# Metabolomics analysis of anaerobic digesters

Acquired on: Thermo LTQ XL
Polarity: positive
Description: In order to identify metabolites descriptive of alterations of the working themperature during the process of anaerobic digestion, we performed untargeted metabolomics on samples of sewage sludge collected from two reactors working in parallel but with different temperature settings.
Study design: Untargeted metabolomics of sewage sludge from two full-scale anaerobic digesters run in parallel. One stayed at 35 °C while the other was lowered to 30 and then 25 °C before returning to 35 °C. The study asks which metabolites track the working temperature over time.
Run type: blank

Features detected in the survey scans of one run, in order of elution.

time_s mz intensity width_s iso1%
1029 218.033 2.5e5 11 -
1029 279.158 2.0e4 29 -
1029 307.488 1.2e4 17 -
1029 241.528 1.2e4 23 -
1029 177.006 1.1e4 11 -
1029 107.055 6.2e3 4 -
1029 218.974 5.9e3 11 -
1030 98.975 2.1e4 5 -
1030 151.096 1.6e4 108 -
1030 268.103 1.0e4 27 -
1030 59.062 9.9e3 13 -
1030 191.022 8.6e3 13 -
1030 274.274 6.7e3 20 -
1031 164.106 5.1e4 5 -
1031 146.980 1.9e4 20 -
1031 419.276 1.6e4 23 -
1032 222.004 1.1e4 21 -
1032 143.994 1.1e4 7 -
1032 146.099 1.0e4 33 -
1033 60.057 1.3e4 12 -
1033 207.159 1.3e4 13 -
1033 330.336 9.0e3 10 -
1034 146.093 1.7e4 21 -
1034 201.019 1.2e4 8 -
1034 98.966 5.7e3 4 -
1035 198.185 3.4e4 7 -
1035 286.106 1.3e4 11 -
1035 358.367 1.1e4 18 -
1035 117.113 1.1e4 10 -
1036 158.996 2.3e5 27 -
1036 524.305 1.2e4 42 -
1036 194.627 1.0e4 35 -
1036 436.254 8.0e3 11 -
1037 268.097 2.2e4 10 -
1037 286.108 1.6e4 27 -
1037 233.078 6.9e3 8 -
1038 200.019 3.2e4 8 -
1038 200.026 2.8e4 13 -
1038 344.166 1.5e4 20 -
1038 268.103 1.5e4 27 -
1038 168.122 8.0e3 4 -
1039 286.119 2.4e4 19 -
1039 177.007 8.2e3 7 -
1040 155.154 1.2e4 29 -
1040 164.140 1.1e4 29 -
1040 503.375 1.1e4 14 -
1040 256.946 7.0e3 6 -
1041 356.471 9.9e3 8 -
1042 326.066 1.6e4 45 -
1043 218.033 2.2e5 71 -
1043 204.994 3.1e4 150 -
1043 77.071 2.3e4 21 -
1043 183.047 2.0e4 8 -
1043 98.975 1.7e4 29 -
1043 463.302 1.5e4 54 -
1043 139.990 1.0e4 34 -
1043 302.305 8.9e3 21 -
1043 191.022 8.9e3 17 -
1043 143.994 8.9e3 8 -
1043 81.520 6.8e3 8 -
1044 146.094 1.8e4 7 -
1044 158.986 1.3e4 15 -
1044 507.328 1.1e4 47 -
1045 180.994 6.6e3 6 -
1046 164.106 3.2e4 5 -
1046 277.477 1.3e4 20 -
1046 278.955 1.2e4 18 -
1046 163.132 7.2e3 9 -
1046 182.947 7.0e3 12 -
1046 158.000 6.0e3 5 -
1047 163.968 3.8e4 71 -
1047 200.031 7.0e3 9 -
1047 321.957 6.2e3 8 -
1048 172.907 8.9e3 23 -
1048 232.929 6.8e3 6 -
1049 166.113 1.4e4 35 -
1050 287.116 8.5e4 48 -
1050 164.106 5.5e4 8 -
1050 178.125 2.9e4 19 -
1050 118.086 2.8e4 42 -
1050 241.528 1.3e4 6 -
1050 164.120 1.1e4 16 -
1050 146.099 1.1e4 59 -
1050 183.061 9.8e3 31 -
1050 317.989 9.8e3 22 -
1051 499.374 6.9e3 15 -
1051 195.122 6.6e3 16 -
1052 406.202 6.6e3 6 -
1053 74.096 1.4e5 53 -
1053 81.987 4.4e4 37 -
1053 111.091 6.1e3 7 -
1054 200.029 1.3e4 16 -
1054 90.526 7.5e3 11 -
1055 325.073 1.8e4 21 -
1055 358.012 1.4e4 12 -
1055 286.121 1.5e4 7 -
1055 225.002 8.6e3 10 -
1055 181.030 7.7e3 7 -
1055 568.331 6.2e3 7 -
1057 208.990 1.6e4 54 -
1057 150.094 1.2e4 44 -
1057 96.921 7.9e3 12 -
1058 200.042 1.1e4 6 -
1058 288.117 9.5e3 6 -
1058 109.076 7.3e3 36 -
1058 356.472 7.1e3 20 -
1059 158.012 1.1e5 4 -
1059 164.116 2.4e4 20 -
1059 217.049 2.2e4 30 -
1059 277.104 1.2e4 8 -
1060 286.106 1.3e4 15 -
1060 330.336 1.2e4 36 -
1060 200.014 1.0e4 10 -
1060 302.305 9.5e3 21 -
1062 199.180 8.4e3 19 -
1063 158.996 2.1e5 9 -
1063 158.012 1.2e5 56 -
1063 176.139 2.1e4 29 -
1063 164.101 1.5e4 12 -
1063 166.114 1.4e4 6 -
1063 56.049 6.2e3 12 -
1064 207.159 9.4e3 45 -
1065 306.263 1.0e4 112 -
1065 168.122 9.8e3 17 -
1065 114.892 9.6e3 32 -
1066 124.086 8.3e3 6 -
1067 112.895 2.2e4 11 -
1067 118.086 1.9e4 14 -
1067 241.528 1.1e4 18 -
1067 289.112 6.8e3 9 -
1068 114.091 1.6e4 11 -
1068 568.331 7.1e3 13 -
1069 200.026 2.8e4 8 -
1069 391.224 7.1e3 14 -
1070 164.079 1.4e4 26 -
1070 172.907 8.5e3 21 -
1071 219.017 2.1e5 22 -
1071 391.283 1.2e4 23 -
1071 165.115 1.2e4 33 -
1071 79.991 7.9e3 6 -
1071 69.044 7.1e3 14 -
1072 325.072 1.6e4 19 -
1072 60.057 1.5e4 8 -
1072 321.131 1.3e4 13 -
1072 256.951 1.1e4 9 -
1072 503.376 1.0e4 26 -
1072 288.117 9.8e3 19 -
1072 164.123 7.9e3 16 -
1072 124.086 9.2e3 34 -
1073 524.305 1.5e4 31 -
1073 268.102 1.1e4 13 -
1073 165.050 9.0e3 6 -
1073 223.005 8.7e3 48 -
1073 193.143 8.4e3 24 -
1074 164.097 1.0e4 25 -
1074 107.055 8.1e3 24 -
1074 194.625 7.8e3 25 -
1075 358.367 1.2e4 10 -
1075 200.042 1.0e4 35 -
1075 163.132 8.1e3 10 -
1076 200.018 1.8e4 23 -
1076 199.180 7.5e3 13 -
1077 98.975 2.2e4 29 -
1077 326.068 1.4e4 23 -
1077 213.934 1.4e4 8 -
1077 256.939 1.2e4 46 -
1077 197.955 8.3e3 12 -
1077 181.978 7.6e3 29 -
1078 164.140 1.2e4 22 -
1078 277.477 8.2e3 7 -
1079 267.171 1.3e4 9 -
1079 81.044 6.4e3 13 -
1080 81.520 8.0e3 21 -
1080 114.091 1.9e4 28 -
1080 185.021 6.1e3 6 -
1081 164.106 6.0e4 14 -
1081 286.120 1.3e4 16 -
1081 391.284 1.2e4 27 -
1081 255.989 1.1e4 37 -
1081 158.987 1.1e4 21 -
1081 298.994 1.1e4 10 -
1081 307.488 9.6e3 7 -
1081 172.152 8.0e3 25 -
1081 277.104 7.7e3 19 -
1081 157.998 4.8e3 7 -
1082 77.071 2.4e4 31 -
1082 146.094 2.3e4 9 -
1082 120.966 2.2e4 75 -
1082 118.086 1.5e4 5 -
1082 286.106 1.4e4 50 -
1084 146.094 1.6e4 21 -
1084 356.472 7.5e3 4 -
1084 218.974 5.8e3 6 -
1086 165.109 2.1e5 62 -
1086 74.096 1.3e5 37 -
1086 325.073 2.1e4 9 -
1086 391.224 9.9e3 17 -
1087 219.017 1.7e5 45 -
1087 112.895 2.4e4 69 -
1087 178.125 2.2e4 26 -
